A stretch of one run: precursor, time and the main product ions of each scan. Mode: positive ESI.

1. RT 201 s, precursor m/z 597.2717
303.0868 / 3%; 315.0868 / 9%; 319.1442 / 2%; 359.1646 / 2%; 419.1850 / 3%;
479.2096 / 10%; 480.2076 / 2%; 597.2735 / 100%

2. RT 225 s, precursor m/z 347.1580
108.0443 / 3%; 124.0772 / 3%; 126.0901 / 2%; 136.0775 / 3%; 137.0576 / 3%;
143.0885 / 2%; 148.0729 / 6%; 164.0701 / 3%; 165.0748 / 2%; 192.0312 / 2%;
204.0629 / 95%; 205.0672 / 9%; 206.0657 / 3%; 207.0501 / 4%; 220.0312 / 6%;
221.0323 / 2%; 238.0370 / 7%; 256.0482 / 3%; 292.1550 / 2%; 329.1420 / 3%;
345.1434 / 16%; 347.1584 / 100%

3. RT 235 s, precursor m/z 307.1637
79.0571 / 3%; 93.0692 / 3%; 120.0803 / 3%; 122.0586 / 4%; 123.0660 / 6%;
124.0770 / 4%; 126.0920 / 5%; 135.0818 / 4%; 136.0763 / 69%; 137.0777 / 9%;
138.0910 / 44%; 152.0700 / 12%; 164.0706 / 100%; 165.0747 / 7%; 166.0847 / 3%;
180.1021 / 13%; 181.0497 / 7%; 194.1270 / 3%; 243.1131 / 3%; 288.1580 / 4%;
289.1417 / 4%

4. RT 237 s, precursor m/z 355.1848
121.1005 / 5%; 122.0584 / 6%; 130.0591 / 7%; 141.0672 / 5%; 151.0373 / 6%;
152.0700 / 74%; 153.0735 / 6%; 164.0719 / 6%; 166.0821 / 10%; 194.0815 / 100%;
195.0849 / 18%; 212.0893 / 19%; 225.1481 / 9%; 293.1259 / 6%; 335.2005 / 6%;
353.1944 / 19%

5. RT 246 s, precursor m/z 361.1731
93.0703 / 55%; 134.0593 / 38%; 138.0926 / 36%; 148.0748 / 100%; 167.0723 / 51%;
181.0468 / 37%; 181.0806 / 34%; 189.0448 / 31%; 191.0544 / 29%; 196.0797 / 33%;
204.0657 / 81%; 218.0761 / 87%; 256.0496 / 33%; 277.0945 / 32%; 326.1343 / 31%;
359.1785 / 70%; 361.1735 / 38%

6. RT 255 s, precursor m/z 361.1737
72.0812 / 2%; 137.0571 / 6%; 146.0642 / 3%; 148.0753 / 12%; 156.1380 / 5%;
160.1126 / 4%; 166.0869 / 3%; 168.1018 / 3%; 204.0629 / 100%; 205.0673 / 5%;
206.0428 / 2%; 206.0678 / 4%; 218.0783 / 2%; 220.1341 / 7%; 243.0630 / 3%;
273.1295 / 3%; 300.0592 / 3%; 313.0366 / 4%; 329.1472 / 4%; 331.0438 / 19%;
332.0526 / 3%; 346.0701 / 8%; 359.1577 / 3%; 361.1721 / 85%

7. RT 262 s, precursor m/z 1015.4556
181.0853 / 6%; 267.1148 / 7%; 289.1529 / 6%; 307.1653 / 8%; 329.1501 / 11%;
383.1628 / 5%; 519.1495 / 7%; 673.2405 / 7%; 758.3267 / 28%; 759.3436 / 14%;
883.4160 / 59%; 884.4190 / 24%; 885.4231 / 7%; 890.3846 / 7%; 1013.4277 / 10%;
1015.4556 / 100%

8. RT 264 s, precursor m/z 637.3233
329.1471 / 31%; 330.1518 / 5%; 343.1662 / 36%; 344.1736 / 100%; 345.1752 / 18%;
346.1757 / 2%; 468.2520 / 3%; 469.2563 / 17%; 470.2613 / 5%; 510.2193 / 3%;
512.2401 / 13%; 513.2451 / 4%; 637.3232 / 35%

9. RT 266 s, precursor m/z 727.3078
151.0390 / 14%; 165.0546 / 2%; 168.1015 / 7%; 169.1061 / 3%; 180.1040 / 7%;
285.0775 / 2%; 293.1872 / 7%; 294.1895 / 3%; 303.0868 / 100%; 304.0893 / 26%;
305.0931 / 4%; 435.1271 / 4%; 537.2911 / 3%

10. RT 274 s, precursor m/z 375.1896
83.0842 / 4%; 108.0848 / 4%; 122.0960 / 4%; 146.0624 / 7%; 148.0669 / 4%;
152.0638 / 5%; 180.1017 / 5%; 188.0694 / 5%; 204.0628 / 83%; 205.0690 / 10%;
231.0970 / 4%; 250.1657 / 5%; 270.0656 / 4%; 281.1179 / 4%; 329.1556 / 5%;
347.1417 / 4%; 349.1639 / 5%; 373.1746 / 12%; 375.1879 / 100%

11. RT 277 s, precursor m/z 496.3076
184.0735 / 40%; 398.3429 / 100%; 399.3456 / 33%; 400.3496 / 4%

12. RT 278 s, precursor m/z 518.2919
116.0718 / 2%; 126.0905 / 2%; 133.0990 / 3%; 180.1036 / 2%; 271.2055 / 3%;
303.1722 / 2%; 335.2168 / 4%; 398.3429 / 100%; 399.3444 / 29%; 400.3456 / 3%;
460.3060 / 3%; 516.3464 / 2%; 518.2918 / 58%

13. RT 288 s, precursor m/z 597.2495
124.0872 / 9%; 126.0913 / 10%; 136.0743 / 5%; 138.0929 / 4%; 148.0760 / 15%;
156.0105 / 7%; 166.0861 / 31%; 167.0903 / 5%; 180.1030 / 4%; 186.0331 / 9%;
194.0817 / 6%; 204.0437 / 11%; 231.1499 / 9%; 273.1608 / 11%; 279.0916 / 100%;
280.0929 / 21%; 281.0907 / 4%; 285.1213 / 3%; 291.1710 / 4%; 301.1563 / 5%;
345.1831 / 44%; 346.1851 / 8%; 349.0846 / 21%; 350.0874 / 6%; 470.2659 / 59%;
471.2690 / 18%; 472.2680 / 5%; 595.3492 / 45%

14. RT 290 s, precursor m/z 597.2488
124.0874 / 6%; 126.0917 / 4%; 136.0742 / 4%; 138.0907 / 4%; 148.0757 / 13%;
149.0785 / 3%; 156.0110 / 7%; 166.0860 / 24%; 167.0890 / 3%; 186.0332 / 6%;
194.0804 / 4%; 204.0434 / 10%; 231.1492 / 8%; 273.1585 / 12%; 279.0909 / 100%;
280.0958 / 10%; 281.0910 / 3%; 291.1708 / 6%; 301.1566 / 4%; 319.1678 / 3%;
345.1805 / 13%; 346.1854 / 3%; 349.0866 / 13%; 350.0912 / 4%; 470.2651 / 23%;
471.2670 / 7%; 474.1692 / 2%; 595.3489 / 20%

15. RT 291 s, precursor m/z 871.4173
275.1749 / 4%; 305.0700 / 13%; 306.0743 / 3%; 366.2185 / 2%; 392.1975 / 3%;
414.1504 / 2%; 456.1555 / 2%; 468.2468 / 2%; 559.2870 / 2%; 560.2939 / 2%;
575.2844 / 3%; 579.2381 / 5%; 580.2414 / 2%; 593.3353 / 5%; 594.3294 / 2%;
595.3408 / 1%; 623.2581 / 3%; 684.3755 / 27%; 685.3779 / 11%; 686.3815 / 3%;
700.3704 / 8%; 701.3721 / 3%; 748.3359 / 30%; 749.3422 / 14%; 750.3372 / 4%;
751.3404 / 2%; 869.4047 / 3%; 871.4172 / 100%

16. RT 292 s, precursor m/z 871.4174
275.1763 / 4%; 301.1553 / 3%; 305.0709 / 25%; 306.0741 / 6%; 344.1737 / 6%;
366.2157 / 5%; 456.1616 / 3%; 468.2524 / 31%; 469.2541 / 12%; 559.2869 / 5%;
575.2869 / 6%; 579.2379 / 7%; 580.2373 / 4%; 593.3315 / 54%; 594.3383 / 19%;
595.3499 / 5%; 623.2493 / 4%; 684.3755 / 38%; 685.3770 / 21%; 686.3829 / 4%;
700.3683 / 10%; 701.3705 / 5%; 746.3330 / 4%; 748.3378 / 43%; 749.3419 / 18%;
750.3417 / 6%; 869.3975 / 14%; 871.4181 / 100%

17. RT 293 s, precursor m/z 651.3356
124.0822 / 5%; 148.0756 / 11%; 204.0626 / 21%; 205.0681 / 5%; 206.0808 / 9%;
215.1391 / 4%; 218.0754 / 4%; 224.1279 / 5%; 279.0910 / 4%; 303.1718 / 4%;
313.1137 / 4%; 315.1781 / 5%; 325.1536 / 6%; 327.1704 / 4%; 328.1212 / 4%;
329.1453 / 8%; 331.1630 / 100%; 332.1677 / 17%; 343.1644 / 18%; 361.1043 / 4%;
362.2144 / 4%; 496.2430 / 6%; 497.2527 / 4%; 631.3141 / 6%; 633.3171 / 9%;
634.3276 / 6%; 649.3273 / 4%; 651.3328 / 16%

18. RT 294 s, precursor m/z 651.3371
148.0596 / 5%; 148.0738 / 5%; 204.0632 / 25%; 206.0767 / 10%; 218.0788 / 14%;
229.1261 / 4%; 273.1584 / 4%; 279.0919 / 5%; 290.1604 / 4%; 301.1523 / 4%;
303.1755 / 6%; 319.1627 / 6%; 325.1496 / 6%; 326.1609 / 4%; 329.1454 / 13%;
331.1635 / 100%; 332.1671 / 20%; 333.1690 / 4%; 343.1631 / 15%; 344.1664 / 4%;
496.2446 / 6%; 508.2425 / 4%; 631.2989 / 5%; 632.3060 / 6%; 633.3286 / 11%;
634.3225 / 5%; 649.3277 / 6%; 651.3286 / 15%

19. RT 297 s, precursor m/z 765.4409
180.1054 / 6%; 275.1747 / 5%; 279.0905 / 4%; 293.1878 / 5%; 320.1888 / 6%;
460.2422 / 13%; 461.2424 / 5%; 469.2510 / 4%; 497.2634 / 18%; 498.2693 / 5%;
515.2761 / 10%; 562.3333 / 17%; 563.3240 / 4%; 578.3529 / 10%; 579.3635 / 5%;
595.3505 / 4%; 604.3410 / 14%; 605.3403 / 6%; 622.3501 / 84%; 623.3558 / 33%;
624.3566 / 13%; 640.3616 / 33%; 641.3643 / 20%; 747.4298 / 14%; 748.4343 / 7%;
762.4050 / 5%; 763.4092 / 4%; 765.4424 / 100%

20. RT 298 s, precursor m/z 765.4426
126.0877 / 4%; 180.1022 / 11%; 303.1696 / 5%; 320.1907 / 4%; 343.1658 / 4%;
348.1827 / 5%; 460.2514 / 7%; 461.2499 / 4%; 497.2618 / 16%; 498.2693 / 4%;
562.3253 / 12%; 563.3300 / 5%; 578.3574 / 9%; 579.3499 / 5%; 586.3239 / 4%;
604.3403 / 14%; 605.3394 / 7%; 610.3306 / 4%; 622.3481 / 100%; 623.3528 / 42%;
624.3544 / 11%; 639.3458 / 4%; 640.3599 / 26%; 641.3647 / 7%; 747.4252 / 13%;
748.4443 / 7%; 763.4303 / 5%; 765.4423 / 78%

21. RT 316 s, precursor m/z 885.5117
343.1660 / 4%; 344.1687 / 1%; 369.1961 / 4%; 370.1968 / 1%; 387.2061 / 4%;
388.2073 / 1%; 468.2493 / 2%; 469.2699 / 1%; 635.3470 / 2%; 636.3434 / 1%;
686.3856 / 1%; 759.4249 / 1%; 760.4318 / 10%; 761.4328 / 5%; 762.4283 / 2%;
883.4956 / 5%; 885.5122 / 100%

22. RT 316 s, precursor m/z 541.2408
119.0850 / 1%; 126.0905 / 2%; 135.1189 / 1%; 140.0685 / 1%; 149.0993 / 1%;
279.0869 / 2%; 373.2860 / 1%; 437.2298 / 5%; 438.2399 / 1%; 439.2870 / 1%;
457.3055 / 3%; 458.3085 / 1%; 463.2076 / 5%; 464.2110 / 1%; 469.3025 / 1%;
481.2185 / 31%; 482.2253 / 10%; 483.2327 / 2%; 487.3164 / 2%; 500.2344 / 1%;
505.3292 / 1%; 523.2264 / 5%; 523.3574 / 1%; 524.2300 / 1%; 538.3393 / 3%;
539.2878 / 2%; 539.3284 / 1%; 541.2407 / 100%

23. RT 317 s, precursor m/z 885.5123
303.1685 / 1%; 343.1674 / 4%; 344.1686 / 1%; 369.1953 / 1%; 387.2068 / 1%;
468.2504 / 2%; 469.2574 / 1%; 593.3447 / 1%; 595.3531 / 1%; 635.3486 / 2%;
636.3418 / 1%; 759.4152 / 1%; 760.4290 / 12%; 761.4298 / 5%; 762.4371 / 1%;
883.4971 / 5%; 885.5117 / 100%

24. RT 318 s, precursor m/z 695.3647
232.0960 / 9%; 262.1078 / 49%; 263.1127 / 9%; 278.1017 / 20%; 280.1170 / 9%;
303.1716 / 10%; 383.1927 / 11%; 387.1918 / 17%; 404.2718 / 9%; 409.1804 / 8%;
425.1682 / 9%; 448.2579 / 24%; 462.2782 / 8%; 490.2709 / 23%; 508.2808 / 100%;
509.2834 / 28%; 522.2606 / 21%; 523.2609 / 12%; 524.2698 / 10%; 534.2620 / 23%;
550.2521 / 18%; 552.2640 / 22%; 568.2664 / 36%; 570.2758 / 8%; 574.2500 / 26%;
677.3455 / 20%; 678.3504 / 8%; 695.3663 / 28%

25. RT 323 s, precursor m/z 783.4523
301.1557 / 77%; 302.1589 / 14%; 303.1709 / 31%; 304.1815 / 5%; 317.1482 / 6%;
319.1654 / 36%; 320.1697 / 9%; 332.1864 / 100%; 333.1891 / 20%; 334.1943 / 6%;
348.1824 / 17%; 349.1843 / 6%; 350.1986 / 15%; 366.1930 / 8%; 455.2573 / 20%;
456.2554 / 5%; 457.2722 / 21%; 458.2724 / 5%; 471.2516 / 17%; 473.2633 / 25%;
474.2689 / 9%; 475.2746 / 8%; 620.3342 / 12%; 621.3359 / 5%; 622.3500 / 6%;
747.4316 / 16%; 748.4330 / 6%; 765.4464 / 4%

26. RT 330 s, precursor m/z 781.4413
293.1898 / 12%; 301.1537 / 40%; 302.1600 / 18%; 303.1704 / 32%; 304.1624 / 10%;
316.2019 / 13%; 317.1486 / 31%; 318.1725 / 19%; 319.1685 / 12%; 332.1845 / 15%;
348.1797 / 47%; 350.1930 / 15%; 360.1889 / 10%; 411.2258 / 10%; 453.2368 / 11%;
455.2508 / 27%; 457.2718 / 10%; 471.2498 / 100%; 472.2512 / 27%; 473.2666 / 16%;
491.2824 / 10%; 618.3133 / 14%; 636.3266 / 24%; 747.4290 / 19%; 761.4077 / 15%;
762.4106 / 18%; 763.4307 / 12%; 764.4276 / 14%

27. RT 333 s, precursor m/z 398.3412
93.0711 / 1%; 98.0967 / 2%; 115.9562 / 1%; 194.9329 / 1%; 263.1797 / 1%;
398.3427 / 100%

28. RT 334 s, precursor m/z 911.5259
177.0944 / 3%; 279.0917 / 4%; 468.2484 / 3%; 494.2564 / 3%; 595.3392 / 5%;
617.3171 / 3%; 619.3490 / 3%; 634.2720 / 3%; 785.4407 / 4%; 786.4442 / 11%;
787.4462 / 5%; 788.4507 / 3%; 908.4715 / 3%; 909.5182 / 6%; 911.5291 / 100%

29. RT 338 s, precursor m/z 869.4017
393.2589 / 1%; 431.1880 / 2%; 432.1940 / 3%; 463.1794 / 3%; 556.2787 / 2%;
557.2761 / 9%; 558.2823 / 2%; 572.2573 / 1%; 573.2638 / 2%; 587.2825 / 1%;
588.2552 / 2%; 589.2654 / 7%; 590.2540 / 2%; 595.3518 / 2%; 682.3467 / 2%;
683.3448 / 1%; 684.2827 / 2%; 685.2994 / 2%; 726.3036 / 2%; 730.3061 / 2%;
744.3202 / 26%; 745.3155 / 10%; 746.3168 / 4%; 747.3113 / 2%; 797.3843 / 1%;
810.3820 / 1%; 851.3904 / 3%; 869.4000 / 100%

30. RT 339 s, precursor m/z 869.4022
126.0914 / 3%; 431.1841 / 2%; 432.1986 / 3%; 433.2049 / 2%; 527.3335 / 2%;
556.2758 / 4%; 557.2766 / 9%; 558.2917 / 4%; 572.2727 / 2%; 573.2836 / 3%;
589.2637 / 7%; 590.2670 / 2%; 591.2114 / 2%; 591.2797 / 3%; 682.3520 / 3%;
684.3069 / 4%; 685.2876 / 3%; 714.3489 / 2%; 726.3246 / 2%; 744.3177 / 25%;
745.3229 / 7%; 746.3165 / 4%; 809.3616 / 3%; 837.4726 / 2%; 851.3984 / 4%;
855.3514 / 3%; 869.4012 / 100%

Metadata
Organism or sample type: Homo sapiens
Mass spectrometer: maXis
Preparation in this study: C18 reversed-phase UPLC coupled to Bruker Daltonics maXis Impact QTOF mass spectrometer.
Study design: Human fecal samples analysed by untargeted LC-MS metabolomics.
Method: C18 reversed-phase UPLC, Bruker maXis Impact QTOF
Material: feces
Data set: ONR - Human- QTOF
